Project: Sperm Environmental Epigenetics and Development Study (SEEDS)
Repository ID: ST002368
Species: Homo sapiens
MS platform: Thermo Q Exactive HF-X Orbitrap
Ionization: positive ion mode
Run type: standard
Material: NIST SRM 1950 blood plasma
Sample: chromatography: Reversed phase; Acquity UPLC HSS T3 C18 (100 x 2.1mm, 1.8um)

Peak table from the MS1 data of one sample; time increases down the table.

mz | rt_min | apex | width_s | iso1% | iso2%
158.097 | 12.97 | 2.1e5 | 16 | - | -
129.128 | 12.99 | 3.1e6 | 4 | - | -
279.157 | 12.99 | 1.1e6 | 6 | - | -
124.039 | 12.99 | 2.4e5 | 19 | - | -
181.122 | 12.99 | 2.2e5 | 17 | - | -
253.141 | 13.02 | 2.2e6 | 6 | - | -
149.016 | 13.02 | 9.3e5 | 42 | - | -
168.031 | 13.02 | 4.0e5 | 224 | - | -
116.984 | 13.04 | 1.3e6 | 29 | - | -
116.988 | 13.04 | 5.3e5 | 70 | - | -
164.990 | 13.04 | 4.9e5 | 74 | - | -
166.989 | 13.04 | 2.7e5 | 20 | - | -
139.083 | 13.04 | 2.5e5 | 17 | - | -
150.113 | 13.04 | 2.0e5 | 12 | - | -
283.188 | 13.07 | 5.9e6 | 6 | - | -
251.162 | 13.07 | 3.0e6 | 8 | - | -
243.195 | 13.07 | 2.4e6 | 5 | - | -
225.146 | 13.07 | 8.1e5 | 6 | - | -
211.169 | 13.07 | 7.4e5 | 11 | - | -
175.148 | 13.07 | 6.0e5 | 6 | - | -
183.174 | 13.07 | 2.3e5 | 11 | - | -
156.033 | 13.07 | 2.3e5 | 12 | - | -
198.007 | 13.07 | 2.1e5 | 14 | - | -
122.975 | 13.10 | 9.1e6 | 183 | - | -
134.997 | 13.10 | 6.8e6 | 34 | - | -
111.117 | 13.10 | 6.3e6 | 6 | - | -
199.169 | 13.10 | 6.1e6 | 6 | - | -
253.180 | 13.10 | 4.5e6 | 5 | - | -
197.117 | 13.10 | 2.7e6 | 5 | - | -
217.180 | 13.10 | 1.4e6 | 8 | - | -
301.132 | 13.10 | 1.2e6 | 6 | - | -
185.974 | 13.10 | 1.1e6 | 332 | - | -
128.107 | 13.10 | 2.6e5 | 26 | - | -
138.054 | 13.10 | 2.5e5 | 45 | - | -
141.003 | 13.10 | 2.5e5 | 20 | - | -
113.096 | 13.10 | 2.4e5 | 9 | - | -
149.023 | 13.12 | 4.8e6 | 6 | - | -
181.050 | 13.12 | 2.2e6 | 6 | - | -
163.039 | 13.12 | 2.2e6 | 8 | - | -
207.136 | 13.12 | 2.0e6 | 8 | - | -
185.154 | 13.12 | 9.4e5 | 8 | - | -
269.172 | 13.12 | 6.5e5 | 12 | - | -
305.172 | 13.12 | 5.8e5 | 8 | - | -
195.063 | 13.12 | 3.1e5 | 9 | - | -
210.018 | 13.12 | 2.4e5 | 29 | - | -
219.174 | 13.17 | 1.4e6 | 6 | - | -
145.050 | 13.17 | 4.5e5 | 71 | - | -
127.075 | 13.17 | 3.7e5 | 70 | - | -
100.932 | 13.17 | 2.8e5 | 16 | - | -
215.164 | 13.17 | 2.2e5 | 11 | - | -
144.981 | 13.20 | 2.5e6 | 510 | - | -
265.141 | 13.20 | 4.0e5 | 8 | - | -
153.091 | 13.20 | 3.4e5 | 145 | - | -
154.004 | 13.20 | 2.2e5 | 23 | - | -
233.151 | 13.23 | 3.2e5 | 19 | - | -
296.219 | 13.25 | 3.9e6 | 6 | - | -
228.196 | 13.25 | 2.3e6 | 6 | - | -
221.151 | 13.25 | 1.1e6 | 8 | - | -
281.172 | 13.25 | 8.1e5 | 6 | - | -
219.054 | 13.25 | 5.0e5 | 276 | - | -
295.227 | 13.28 | 3.8e6 | 6 | - | -
167.106 | 13.28 | 3.4e5 | 9 | - | -
139.063 | 13.28 | 3.1e5 | 26 | - | -
142.086 | 13.28 | 2.5e5 | 12 | - | -
138.055 | 13.28 | 2.5e5 | 19 | - | -
141.127 | 13.28 | 2.4e5 | 22 | - | -
256.227 | 13.31 | 3.2e6 | 6 | - | -
331.248 | 13.31 | 2.3e6 | 6 | - | -
310.235 | 13.31 | 2.2e6 | 6 | - | -
278.209 | 13.31 | 1.6e6 | 6 | - | -
116.984 | 13.31 | 1.2e6 | 16 | - | -
139.076 | 13.31 | 7.4e5 | 37 | - | -
197.154 | 13.31 | 4.9e5 | 28 | - | -
164.991 | 13.31 | 4.3e5 | 14 | - | -
154.123 | 13.31 | 2.3e5 | 17 | - | -
223.133 | 13.33 | 1.9e6 | 6 | - | -
149.016 | 13.33 | 7.8e5 | 40 | - | -
311.219 | 13.36 | 6.9e6 | 6 | 17 | -
306.264 | 13.36 | 8.6e5 | 5 | - | -
251.198 | 13.38 | 1.1e6 | 6 | - | -
109.101 | 13.41 | 3.4e6 | 6 | - | -
95.086 | 13.41 | 2.9e6 | 6 | - | -
121.101 | 13.41 | 2.5e6 | 6 | - | -
107.086 | 13.41 | 2.0e6 | 6 | - | -
333.203 | 13.41 | 3.5e5 | 16 | - | -
237.146 | 13.43 | 6.8e6 | 6 | - | -
269.172 | 13.43 | 1.9e6 | 6 | - | -
137.133 | 13.43 | 9.7e5 | 9 | - | -
265.177 | 13.43 | 8.1e5 | 14 | - | -
213.185 | 13.43 | 4.1e5 | 47 | - | -
226.962 | 13.43 | 3.7e5 | 239 | - | -
291.157 | 13.43 | 3.6e5 | 32 | - | -
175.977 | 13.43 | 2.5e5 | 23 | - | -
239.127 | 13.46 | 1.1e6 | 8 | - | -
116.988 | 13.46 | 3.9e5 | 9 | - | -
283.188 | 13.46 | 3.7e5 | 15 | - | -
167.106 | 13.46 | 2.3e5 | 14 | - | -
161.133 | 13.49 | 3.4e6 | 6 | - | -
87.972 | 13.49 | 2.1e5 | 18 | - | -
347.125 | 13.51 | 5.2e6 | 5 | - | -
142.159 | 13.51 | 8.2e5 | 6 | - | -
235.167 | 13.51 | 6.7e5 | 23 | - | -
133.959 | 13.51 | 3.3e5 | 156 | - | -
143.068 | 13.51 | 3.1e5 | 73 | - | -
118.069 | 13.51 | 3.0e5 | 562 | - | -
139.083 | 13.51 | 2.8e5 | 39 | - | -
293.172 | 13.51 | 2.4e5 | 6 | - | -
109.101 | 13.54 | 5.5e6 | 6 | - | -
95.086 | 13.54 | 4.1e6 | 6 | - | -
121.101 | 13.54 | 3.9e6 | 6 | - | -
107.086 | 13.54 | 3.3e6 | 6 | - | -
329.126 | 13.54 | 3.2e6 | 8 | - | -
91.054 | 13.54 | 2.8e6 | 6 | - | -
149.133 | 13.54 | 2.7e6 | 9 | - | -
244.227 | 13.54 | 2.6e6 | 8 | - | -
151.148 | 13.54 | 2.5e6 | 8 | - | -
255.232 | 13.54 | 2.1e6 | 8 | - | -
119.086 | 13.54 | 2.0e6 | 6 | - | -
105.070 | 13.54 | 1.8e6 | 6 | - | -
125.096 | 13.54 | 1.5e6 | 6 | - | -
97.065 | 13.54 | 1.3e6 | 6 | - | -
93.070 | 13.54 | 1.2e6 | 6 | - | -
94.041 | 13.54 | 8.6e5 | 6 | - | -
133.101 | 13.54 | 6.8e5 | 12 | - | -
181.159 | 13.54 | 5.5e5 | 12 | - | -
141.091 | 13.54 | 3.5e5 | 25 | - | -
137.096 | 13.54 | 3.3e5 | 28 | - | -
187.064 | 13.54 | 2.9e5 | 33 | - | -
221.117 | 13.56 | 4.3e6 | 8 | - | -
357.279 | 13.56 | 2.8e6 | 8 | - | -
272.295 | 13.56 | 2.4e6 | 6 | - | -
124.039 | 13.56 | 2.7e5 | 31 | - | -
179.105 | 13.56 | 2.5e5 | 22 | - | -
241.177 | 13.59 | 4.4e6 | 6 | - | -
209.154 | 13.59 | 1.3e6 | 8 | - | -
133.962 | 13.59 | 2.6e5 | 23 | - | -
185.154 | 13.61 | 1.5e6 | 8 | - | -
414.300 | 13.61 | 1.3e6 | 9 | - | -
234.055 | 13.61 | 3.7e5 | 250 | - | -
152.986 | 13.61 | 3.0e5 | 117 | - | -
293.209 | 13.64 | 7.4e6 | 6 | 15 | -
149.009 | 13.64 | 1.1e6 | 64 | - | -
211.112 | 13.64 | 5.4e5 | 8 | - | -
314.305 | 13.64 | 3.6e5 | 9 | - | -
305.172 | 13.64 | 3.2e5 | 18 | - | -
110.060 | 13.64 | 2.5e5 | 22 | - | -
136.112 | 13.64 | 2.4e5 | 37 | - | -
197.117 | 13.64 | 2.4e5 | 17 | - | -
131.980 | 13.64 | 2.4e5 | 15 | - | -
175.977 | 13.64 | 2.2e5 | 12 | - | -
151.002 | 13.64 | 2.2e5 | 12 | - | -
121.987 | 13.66 | 8.1e6 | 198 | - | -
177.007 | 13.66 | 6.2e6 | 398 | - | -
134.997 | 13.66 | 6.1e6 | 8 | - | -
141.050 | 13.66 | 5.1e6 | 318 | - | -
201.043 | 13.66 | 4.9e6 | 322 | - | -
222.995 | 13.66 | 6.5e5 | 138 | - | -
183.027 | 13.66 | 6.4e5 | 306 | - | -
217.000 | 13.66 | 5.1e5 | 219 | - | -
251.198 | 13.66 | 4.8e5 | 11 | - | -
274.016 | 13.66 | 3.6e5 | 176 | - | -
267.157 | 13.66 | 3.5e5 | 12 | - | -
195.063 | 13.66 | 2.6e5 | 9 | - | -
173.962 | 13.66 | 2.5e5 | 39 | - | -
153.034 | 13.66 | 2.5e5 | 17 | - | -
150.113 | 13.66 | 2.1e5 | 11 | - | -
253.141 | 13.66 | 2.0e5 | 8 | - | -
135.033 | 13.69 | 3.6e6 | 264 | - | -
176.974 | 13.69 | 9.3e5 | 355 | - | -
139.070 | 13.69 | 6.9e5 | 11 | - | -
167.106 | 13.69 | 2.7e5 | 15 | - | -
113.060 | 13.69 | 2.5e5 | 60 | - | -
154.123 | 13.69 | 2.3e5 | 15 | - | -
167.050 | 13.72 | 2.1e5 | 17 | - | -
293.209 | 13.74 | 7.0e6 | 5 | - | -
272.295 | 13.74 | 2.5e6 | 6 | - | -
332.331 | 13.74 | 7.6e5 | 6 | - | -
337.235 | 13.77 | 7.9e6 | 5 | - | -
134.997 | 13.77 | 5.7e6 | 6 | - | -
331.188 | 13.77 | 5.3e6 | 8 | - | -
316.285 | 13.77 | 2.7e6 | 8 | - | -
267.193 | 13.77 | 1.1e6 | 11 | - | -
227.201 | 13.77 | 5.3e5 | 20 | - | -
101.008 | 13.77 | 4.6e5 | 701 | - | -
161.096 | 13.79 | 2.2e6 | 6 | - | -
337.075 | 13.79 | 1.8e6 | 17 | - | -
217.016 | 13.79 | 1.5e6 | 444 | - | -
182.042 | 13.79 | 5.7e5 | 268 | - | -
216.019 | 13.79 | 4.4e5 | 178 | - | -
249.026 | 13.79 | 4.1e5 | 164 | - | -
87.961 | 13.79 | 2.3e5 | 17 | - | -
73.065 | 13.82 | 8.0e6 | 53 | - | -
134.036 | 13.82 | 9.0e5 | 503 | - | -
140.980 | 13.82 | 4.6e5 | 150 | - | -
151.003 | 13.82 | 3.9e5 | 27 | - | -
111.117 | 13.82 | 2.7e5 | 11 | - | -
142.086 | 13.82 | 2.4e5 | 39 | - | -
236.173 | 13.84 | 9.8e6 | 5 | - | -
241.990 | 13.84 | 3.8e5 | 191 | - | -
209.011 | 13.84 | 3.6e5 | 88 | - | -
163.028 | 13.84 | 3.6e5 | 188 | - | -
190.039 | 13.84 | 3.0e5 | 41 | - | -
134.038 | 13.84 | 2.8e5 | 72 | - | -
253.214 | 13.87 | 8.6e6 | 8 | - | -
221.151 | 13.87 | 1.9e6 | 8 | - | -
219.138 | 13.87 | 1.5e6 | 6 | - | -
233.070 | 13.87 | 1.4e6 | 256 | - | -
223.998 | 13.87 | 2.8e5 | 27 | - | -
106.957 | 13.87 | 2.7e5 | 57 | - | -
156.999 | 13.87 | 2.4e5 | 8 | - | -
140.076 | 13.90 | 6.2e6 | 415 | - | -
139.070 | 13.90 | 6.5e5 | 30 | - | -
247.059 | 13.90 | 4.1e5 | 166 | - | -
167.059 | 13.90 | 4.1e5 | 283 | - | -
391.284 | 13.90 | 2.5e5 | 25 | - | -
174.976 | 13.92 | 1.3e6 | 354 | - | -
255.021 | 13.92 | 7.5e5 | 138 | - | -
269.985 | 13.92 | 3.8e5 | 178 | - | -
215.083 | 13.95 | 9.1e5 | 6 | - | -
119.086 | 13.95 | 8.9e5 | 11 | - | -
317.172 | 13.95 | 4.1e5 | 10 | - | -
179.068 | 13.95 | 3.1e5 | 24 | - | -
295.227 | 13.98 | 1.1e6 | 14 | - | -
159.021 | 13.98 | 6.4e5 | 6 | - | -
279.193 | 13.98 | 5.6e5 | 39 | - | -
335.219 | 14.00 | 9.2e6 | 6 | 17 | -
163.039 | 14.00 | 8.3e6 | 6 | - | -
181.050 | 14.00 | 7.9e6 | 6 | - | -
381.261 | 14.00 | 3.7e6 | 9 | - | -
293.126 | 14.00 | 2.7e6 | 5 | - | -
357.279 | 14.00 | 5.2e5 | 8 | - | -
141.090 | 14.00 | 3.5e5 | 24 | - | -
281.172 | 14.03 | 2.1e6 | 10 | - | -
191.086 | 14.06 | 3.9e6 | 5 | - | -
307.188 | 14.06 | 8.1e5 | 9 | - | -
139.078 | 14.06 | 4.0e5 | 20 | - | -
248.937 | 14.06 | 3.3e5 | 199 | - | -
172.979 | 14.08 | 2.1e6 | 375 | - | -
196.014 | 14.08 | 1.1e6 | 184 | - | -
139.070 | 14.08 | 8.0e5 | 31 | - | -
284.331 | 14.08 | 6.0e5 | 8 | - | -
319.188 | 14.08 | 5.8e5 | 13 | - | -
197.115 | 14.08 | 2.5e5 | 9 | - | -
366.337 | 14.11 | 8.7e6 | 5 | 24 | -
135.993 | 14.11 | 3.8e5 | 298 | - | -
288.032 | 14.11 | 3.1e5 | 104 | - | -
156.999 | 14.11 | 2.9e5 | 28 | - | -
370.989 | 14.11 | 2.5e5 | 13 | - | -
337.235 | 14.13 | 4.0e6 | 6 | - | -
390.337 | 14.13 | 2.8e6 | 6 | - | -
291.193 | 14.13 | 1.2e6 | 8 | - | -
146.118 | 14.13 | 2.7e5 | 13 | - | -
133.101 | 14.13 | 2.5e5 | 12 | - | -
279.232 | 14.16 | 5.3e5 | 14 | - | -
297.242 | 14.16 | 3.9e5 | 11 | - | -
365.136 | 14.19 | 7.9e6 | 6 | - | -
243.136 | 14.19 | 4.3e6 | 6 | - | -
163.075 | 14.19 | 3.3e6 | 6 | - | -
161.096 | 14.19 | 3.1e6 | 6 | - | -
289.177 | 14.19 | 2.4e6 | 5 | - | -
159.117 | 14.19 | 1.1e6 | 8 | - | -
367.246 | 14.19 | 7.3e5 | 13 | - | -
207.174 | 14.19 | 4.4e5 | 14 | - | -
165.091 | 14.19 | 4.2e5 | 11 | - | -
136.073 | 14.19 | 3.7e5 | 41 | - | -
255.193 | 14.21 | 4.1e6 | 8 | - | -
131.962 | 14.21 | 3.4e6 | 335 | - | -
161.030 | 14.21 | 4.1e5 | 328 | - | -
188.979 | 14.21 | 3.1e5 | 42 | - | -
105.040 | 14.21 | 2.9e5 | 338 | - | -
167.107 | 14.21 | 2.3e5 | 16 | - | -
128.964 | 14.21 | 2.3e5 | 33 | - | -
305.157 | 14.21 | 2.1e5 | 19 | - | -
138.952 | 14.24 | 3.3e5 | 178 | - | -
241.216 | 14.24 | 3.0e5 | 19 | - | -
149.001 | 14.24 | 2.4e5 | 17 | - | -
339.250 | 14.26 | 8.7e6 | 6 | - | -
331.188 | 14.29 | 6.8e5 | 13 | - | -
253.180 | 14.32 | 2.5e5 | 14 | - | -
118.069 | 14.32 | 2.3e5 | 39 | - | -
416.316 | 14.34 | 2.8e6 | 5 | - | -
291.229 | 14.34 | 2.3e6 | 5 | - | -
149.016 | 14.34 | 6.7e5 | 41 | - | -
163.028 | 14.34 | 3.0e5 | 27 | - | -
128.107 | 14.34 | 2.7e5 | 65 | - | -
213.015 | 14.34 | 2.4e5 | 19 | - | -
392.352 | 14.37 | 1.0e6 | 6 | - | -
155.956 | 14.37 | 7.2e5 | 181 | - | -
129.102 | 14.37 | 2.4e5 | 29 | - | -
205.086 | 14.40 | 2.7e6 | 8 | - | -
121.029 | 14.40 | 2.0e6 | 6 | - | -
363.111 | 14.40 | 1.7e6 | 6 | - | -
75.284 | 14.40 | 1.6e6 | 6 | - | -
281.172 | 14.40 | 1.3e6 | 6 | - | -
195.065 | 14.40 | 1.1e6 | 5 | - | -
191.983 | 14.40 | 7.2e5 | 347 | - | -
153.091 | 14.40 | 3.3e5 | 11 | - | -
265.177 | 14.45 | 1.3e6 | 8 | - | -
116.984 | 14.45 | 1.1e6 | 77 | - | -
356.352 | 14.45 | 9.6e5 | 5 | - | -
235.169 | 14.45 | 6.5e5 | 68 | - | -
173.007 | 14.45 | 3.0e5 | 127 | - | -
173.962 | 14.45 | 2.6e5 | 25 | - | -
87.972 | 14.45 | 2.5e5 | 46 | - | -
121.987 | 14.48 | 8.1e6 | 33 | - | -
186.991 | 14.48 | 3.8e5 | 317 | - | -
178.010 | 14.48 | 2.7e5 | 70 | - | -
150.113 | 14.48 | 2.5e5 | 13 | - | -
185.031 | 14.48 | 2.3e5 | 14 | - | -
219.174 | 14.50 | 6.0e6 | 5 | - | -
368.352 | 14.50 | 4.0e6 | 8 | 25 | -
117.982 | 14.50 | 1.1e6 | 235 | - | -
273.182 | 14.50 | 1.0e6 | 11 | - | -
239.163 | 14.53 | 8.8e6 | 6 | 12 | -
313.274 | 14.53 | 4.9e6 | 5 | - | -
293.208 | 14.53 | 4.3e6 | 6 | 15 | -
426.358 | 14.53 | 2.8e6 | 5 | - | -
333.203 | 14.53 | 1.9e6 | 6 | - | -
237.148 | 14.53 | 1.2e6 | 6 | - | -
285.242 | 14.53 | 1.1e6 | 14 | - | -
351.091 | 14.53 | 4.1e5 | 52 | - | -
289.177 | 14.55 | 2.3e6 | 6 | - | -
166.988 | 14.55 | 9.1e5 | 230 | - | -
164.987 | 14.55 | 6.8e5 | 6 | - | -
139.042 | 14.55 | 5.2e5 | 184 | - | -
137.096 | 14.55 | 2.9e5 | 43 | - | -
190.039 | 14.55 | 2.5e5 | 16 | - | -
223.130 | 14.55 | 2.4e5 | 11 | - | -
113.060 | 14.55 | 2.2e5 | 20 | - | -
309.203 | 14.58 | 1.4e6 | 6 | - | -
282.204 | 14.58 | 2.0e5 | 21 | - | -
123.099 | 14.61 | 8.9e5 | 201 | - | -
122.930 | 14.61 | 4.5e5 | 460 | - | -
293.245 | 14.61 | 3.7e5 | 14 | - | -
188.979 | 14.61 | 3.4e5 | 58 | - | -
281.208 | 14.61 | 2.9e5 | 8 | - | -
130.050 | 14.61 | 2.5e5 | 32 | - | -
146.118 | 14.61 | 2.4e5 | 35 | - | -
372.347 | 14.63 | 4.2e6 | 6 | - | -
171.010 | 14.63 | 8.6e5 | 152 | - | -
164.989 | 14.63 | 4.9e5 | 47 | - | -
221.012 | 14.63 | 4.5e5 | 186 | - | -
141.077 | 14.63 | 4.2e5 | 334 | - | -
190.978 | 14.63 | 4.0e5 | 144 | - | -
773.880 | 14.63 | 3.2e5 | 9 | - | -
353.230 | 14.63 | 2.7e5 | 8 | - | -
327.008 | 14.63 | 2.5e5 | 32 | - | -
138.983 | 14.66 | 1.2e6 | 162 | - | -
152.960 | 14.66 | 3.4e5 | 315 | - | -
166.981 | 14.66 | 3.2e5 | 17 | - | -
142.123 | 14.66 | 2.3e5 | 22 | - | -
133.003 | 14.66 | 2.2e5 | 29 | - | -
255.232 | 14.69 | 1.0e6 | 11 | - | -
757.370 | 14.69 | 3.7e5 | 49 | - | -
167.106 | 14.69 | 2.3e5 | 19 | - | -
295.224 | 14.71 | 2.5e6 | 8 | - | -
139.076 | 14.71 | 8.3e5 | 55 | - | -
185.985 | 14.71 | 8.2e5 | 169 | - | -
161.024 | 14.71 | 6.5e5 | 205 | - | -
256.006 | 14.71 | 5.1e5 | 182 | - | -
166.989 | 14.71 | 3.8e5 | 110 | - | -
253.213 | 14.71 | 2.6e5 | 8 | - | -
253.141 | 14.71 | 2.5e5 | 17 | - | -
119.998 | 14.71 | 1.8e5 | 22 | - | -
153.959 | 14.74 | 1.8e6 | 184 | - | -
186.982 | 14.74 | 9.3e5 | 169 | - | -
155.032 | 14.74 | 3.6e5 | 278 | - | -
321.204 | 14.74 | 3.6e5 | 27 | - | -
238.079 | 14.74 | 2.7e5 | 16 | - | -
174.128 | 14.74 | 2.5e5 | 29 | - | -
93.070 | 14.74 | 2.4e5 | 19 | - | -
157.025 | 14.74 | 2.3e5 | 33 | - | -
153.091 | 14.74 | 2.2e5 | 8 | - | -
411.094 | 14.77 | 2.7e6 | 6 | - | -
761.862 | 14.77 | 2.6e5 | 8 | - | -
224.063 | 14.77 | 2.2e5 | 16 | - | -
163.028 | 14.77 | 2.1e5 | 16 | - | -
269.209 | 14.79 | 3.1e6 | 8 | - | -
156.953 | 14.79 | 1.6e6 | 416 | - | -
279.232 | 14.79 | 1.5e6 | 6 | - | -
109.076 | 14.79 | 3.1e5 | 110 | - | -
293.208 | 14.82 | 2.2e6 | 6 | - | -
317.209 | 14.82 | 1.2e6 | 11 | - | -
219.016 | 14.82 | 1.1e6 | 175 | - | -
251.042 | 14.82 | 4.6e5 | 182 | - | -
168.976 | 14.82 | 2.3e5 | 9 | - | -
75.044 | 14.85 | 9.2e6 | 52 | - | -
121.987 | 14.85 | 9.0e6 | 19 | - | -
133.035 | 14.85 | 7.5e6 | 500 | - | -
154.956 | 14.85 | 5.3e6 | 416 | - | -
156.956 | 14.85 | 3.3e6 | 164 | - | -
93.055 | 14.85 | 2.0e6 | 682 | - | -
313.235 | 14.85 | 1.7e6 | 9 | - | -
150.008 | 14.85 | 9.5e5 | 200 | - | -
253.180 | 14.85 | 3.7e5 | 21 | - | -
143.068 | 14.85 | 3.4e5 | 98 | - | -
291.229 | 14.85 | 2.4e5 | 14 | - | -
344.316 | 14.87 | 2.2e6 | 6 | - | -
295.188 | 14.87 | 1.9e6 | 5 | - | -
756.869 | 14.87 | 3.5e5 | 36 | - | -
